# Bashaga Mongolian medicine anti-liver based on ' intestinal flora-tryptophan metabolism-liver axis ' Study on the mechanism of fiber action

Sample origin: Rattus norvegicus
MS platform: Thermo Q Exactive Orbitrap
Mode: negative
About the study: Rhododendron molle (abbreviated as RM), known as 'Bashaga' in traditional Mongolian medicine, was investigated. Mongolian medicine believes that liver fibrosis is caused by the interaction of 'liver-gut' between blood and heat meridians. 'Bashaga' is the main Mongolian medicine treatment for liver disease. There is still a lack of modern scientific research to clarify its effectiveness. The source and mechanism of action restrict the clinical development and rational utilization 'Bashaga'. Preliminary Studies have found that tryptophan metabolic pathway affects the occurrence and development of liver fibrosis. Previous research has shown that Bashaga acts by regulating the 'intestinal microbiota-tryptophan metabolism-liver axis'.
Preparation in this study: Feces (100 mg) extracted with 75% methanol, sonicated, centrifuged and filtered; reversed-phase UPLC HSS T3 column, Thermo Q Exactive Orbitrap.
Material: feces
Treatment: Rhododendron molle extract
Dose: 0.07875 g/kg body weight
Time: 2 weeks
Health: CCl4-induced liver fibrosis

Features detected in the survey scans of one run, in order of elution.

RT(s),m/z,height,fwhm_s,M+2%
106,357.1042,4.5e4,11,-
106,327.0936,4.4e4,13,-
106,170.0450,4.3e4,17,-
106,267.0725,4.3e4,11,-
106,539.1388,4.3e4,15,-
106,364.1729,4.3e4,9,-
106,278.0453,4.3e4,9,-
106,569.1482,4.3e4,9,-
106,250.0391,4.2e4,15,-
106,207.0505,4.1e4,13,-
106,309.0759,4.0e4,9,-
106,327.1307,4.0e4,13,-
106,235.0457,3.9e4,15,-
106,159.0766,3.5e4,11,-
106,228.0995,3.5e4,9,-
106,218.0666,3.3e4,13,-
106,255.0965,3.1e4,9,-
106,335.1462,2.9e4,11,-
106,195.0326,2.9e4,13,-
106,164.0014,2.8e4,11,-
106,327.2039,2.7e4,9,-
108,171.0403,1.6e5,9,-
108,217.0825,1.3e5,11,-
108,173.9253,1.2e5,81,-
108,174.0764,9.0e4,17,-
108,243.0985,8.7e4,9,-
108,327.9323,8.3e4,9,-
108,129.9352,8.1e4,15,-
108,200.0670,7.9e4,9,-
108,333.1306,7.0e4,11,-
108,311.0986,6.5e4,13,-
108,244.0938,6.4e4,11,-
108,310.0137,6.3e4,9,-
108,234.0188,5.9e4,9,-
108,287.9261,5.3e4,15,-
108,289.9233,4.1e4,11,-
108,621.0973,4.0e4,9,-
108,462.1734,3.9e4,9,-
108,251.0771,3.8e4,9,-
108,589.1617,3.5e4,11,-
